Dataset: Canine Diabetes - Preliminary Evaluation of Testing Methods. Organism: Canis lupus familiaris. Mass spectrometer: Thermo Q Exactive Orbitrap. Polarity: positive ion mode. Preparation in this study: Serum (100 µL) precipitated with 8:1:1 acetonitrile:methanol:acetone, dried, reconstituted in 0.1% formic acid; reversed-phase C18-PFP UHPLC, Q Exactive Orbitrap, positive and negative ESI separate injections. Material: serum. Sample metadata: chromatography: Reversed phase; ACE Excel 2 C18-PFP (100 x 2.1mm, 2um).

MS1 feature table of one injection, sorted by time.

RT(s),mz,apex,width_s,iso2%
37,116.972,3.0e5,3,-
37,144.992,2.7e5,3,-
37,204.991,2.6e5,3,-
37,88.525,2.5e5,4,-
37,91.524,2.2e5,3,-
37,82.022,2.1e5,2,-
37,118.023,2.0e5,1,-
37,121.065,2.0e5,2,-
37,99.003,1.9e5,17,-
37,179.980,1.8e5,3,-
37,99.044,6.7e5,2,-
37,123.044,3.3e5,2,-
37,214.917,2.7e5,3,-
37,94.045,2.4e5,3,-
37,115.964,2.2e5,3,-
37,147.989,1.9e5,3,-
37,133.097,9.7e5,2,-
37,116.071,4.2e5,2,-
37,232.928,3.3e5,3,-
37,255.944,1.8e5,3,-
37,130.086,1.3e6,2,-
37,193.973,3.2e5,1,-
37,282.904,2.3e5,1,-
38,170.957,8.3e5,1,-
38,196.961,7.3e5,1,-
38,168.966,3.8e5,1,-
38,238.907,3.6e5,2,-
38,204.957,3.6e5,2,-
38,156.042,3.0e5,3,-
38,134.966,2.3e5,1,-
38,356.908,1.1e6,2,-
38,424.896,8.6e5,2,-
38,492.883,4.3e5,2,-
38,306.894,4.0e5,2,-
38,156.948,3.1e5,2,-
38,272.944,2.8e5,2,-
38,304.894,1.7e5,2,-
38,560.871,3.2e5,2,-
38,696.845,2.8e5,2,-
38,628.858,2.7e5,2,-
38,832.821,2.0e5,2,-
38,764.833,1.8e5,2,-
38,665.860,2.0e5,2,-
38,83.022,9.2e5,5,-
38,165.088,2.8e5,5,-
38,805.345,2.5e5,2,-
39,771.352,2.8e5,1,-
39,804.844,8.4e5,2,-
39,940.819,3.7e5,1,-
39,105.042,3.4e5,5,-
39,608.869,3.2e5,2,-
39,151.073,3.0e5,5,-
39,601.383,2.5e5,2,-
39,812.831,2.4e5,1,-
39,873.333,2.2e5,1,-
39,121.037,2.2e5,5,-
39,839.339,2.1e5,1,-
39,786.823,2.0e5,1,-
39,132.987,2.0e5,4,-
39,165.052,1.8e5,5,-
39,600.881,1.4e6,2,-
39,974.813,1.3e6,2,5
39,736.856,1.1e6,2,-
39,872.831,6.8e5,2,-
39,642.862,4.2e5,1,-
39,737.358,3.3e5,1,-
39,744.843,3.3e5,1,-
39,650.849,3.3e5,1,-
39,635.377,3.3e5,1,-
39,124.037,3.3e5,5,-
39,710.849,3.3e5,1,-
39,703.364,3.2e5,2,-
39,778.838,3.1e5,1,-
39,718.836,2.8e5,1,-
39,139.036,2.3e5,5,-
39,153.052,2.2e5,5,-
39,96.042,2.1e5,5,-
39,854.811,2.0e5,1,-
39,975.313,1.9e5,1,-
39,846.824,1.9e5,1,-
39,907.328,1.8e5,1,-
39,446.887,1.0e6,2,12
39,160.968,5.7e5,3,-
39,514.874,5.5e5,2,15
39,676.856,4.2e5,2,-
39,582.861,4.0e5,2,-
39,669.370,3.5e5,2,-
39,532.894,2.3e5,2,-
39,258.899,2.2e5,2,-
39,880.818,1.9e5,1,-
39,167.067,1.9e5,3,-
40,629.860,5.1e5,1,-
40,697.849,4.4e5,1,-
40,731.842,3.5e5,1,-
40,137.057,2.9e5,5,-
40,561.873,2.6e5,1,-
40,110.021,2.2e5,5,-
40,108.949,1.8e5,4,-
40,123.041,1.8e5,5,-
40,760.821,1.4e6,1,-
40,828.809,9.4e5,1,-
40,896.795,6.5e5,1,-
40,694.832,5.7e5,1,-
40,762.819,4.4e5,1,-
40,504.845,2.4e5,1,-
40,125.032,2.1e5,5,-
40,614.817,1.3e6,1,-
40,548.827,1.0e6,1,-
40,682.805,9.5e5,1,-
40,616.814,8.4e5,1,-
40,750.793,6.5e5,1,-
40,368.871,6.3e5,1,-
40,752.789,5.5e5,1,-
40,742.760,5.3e5,1,-
40,436.858,4.0e5,1,-
40,370.868,2.6e5,1,-
40,438.855,1.8e5,1,-
40,606.785,7.4e5,1,-
40,604.788,7.1e5,1,-
40,259.064,6.8e5,2,-
40,674.773,5.9e5,1,-
40,672.776,4.9e5,1,-
40,300.883,4.7e5,2,-
40,732.733,3.9e5,1,-
40,414.849,3.6e5,1,-
40,426.829,2.9e5,2,-
40,800.719,2.8e5,1,-
40,428.826,2.4e5,2,-
40,730.736,2.2e5,1,-
40,798.721,2.1e5,1,-
40,482.837,2.1e5,1,-
40,302.880,2.0e5,2,-
40,608.783,1.8e5,1,-
40,536.801,1.1e6,1,-
40,538.798,1.0e6,1,-
40,596.757,9.3e5,1,-
40,654.715,6.8e5,2,61
40,327.051,6.3e5,4,-
40,594.759,6.2e5,2,-
40,177.061,6.1e5,1,-
40,472.808,5.4e5,2,-
40,346.862,5.4e5,2,-
40,664.744,5.2e5,1,-
40,155.079,4.9e5,1,-
40,662.748,4.4e5,1,-
40,722.703,4.1e5,2,-
40,203.223,3.5e5,4,-
40,598.755,3.2e5,2,-
40,540.795,3.0e5,1,-
40,790.690,2.9e5,1,-
40,724.700,2.8e5,1,-
40,720.707,2.7e5,1,-
40,666.741,2.6e5,1,-
40,782.659,2.1e5,1,-
40,792.685,2.1e5,1,-
40,788.693,2.0e5,1,-
40,850.646,1.9e5,1,-
40,848.648,1.8e5,1,-
41,528.769,1.2e6,2,-
41,404.820,9.3e5,2,-
41,526.772,9.3e5,2,-
41,586.728,8.4e5,2,76
41,644.686,6.0e5,2,-
41,530.766,5.5e5,2,-
41,358.842,5.4e5,2,-
41,584.731,5.1e5,2,-
41,712.675,4.8e5,2,-
41,396.788,3.9e5,2,-
41,714.672,3.4e5,2,-
41,652.719,3.2e5,2,-
41,772.631,3.1e5,2,-
41,780.662,3.0e5,1,-
41,770.635,2.8e5,2,-
41,898.574,2.2e5,1,-
41,486.785,2.1e5,2,-
41,840.615,2.0e5,1,-
41,830.588,1.7e5,1,-
41,336.833,1.3e6,2,-
41,518.741,1.3e6,2,-
41,452.750,1.2e6,2,-
41,462.779,1.0e6,2,-
41,576.699,8.1e5,2,-
41,520.738,8.0e5,2,-
41,510.709,7.8e5,2,-
41,516.744,7.7e5,2,-
41,578.696,6.7e5,2,-
41,574.702,5.3e5,1,-
41,646.684,5.0e5,2,-
41,704.643,4.2e5,2,-
41,209.090,3.6e5,2,-
41,328.801,3.4e5,2,-
41,522.734,2.6e5,2,-
41,270.843,2.6e5,2,-
41,692.617,2.4e5,2,-
41,706.640,2.1e5,1,-
41,648.682,2.1e5,1,-
41,484.788,1.9e5,2,-
41,632.660,1.8e5,1,-
41,384.763,1.4e6,2,-
41,380.769,1.3e6,2,-
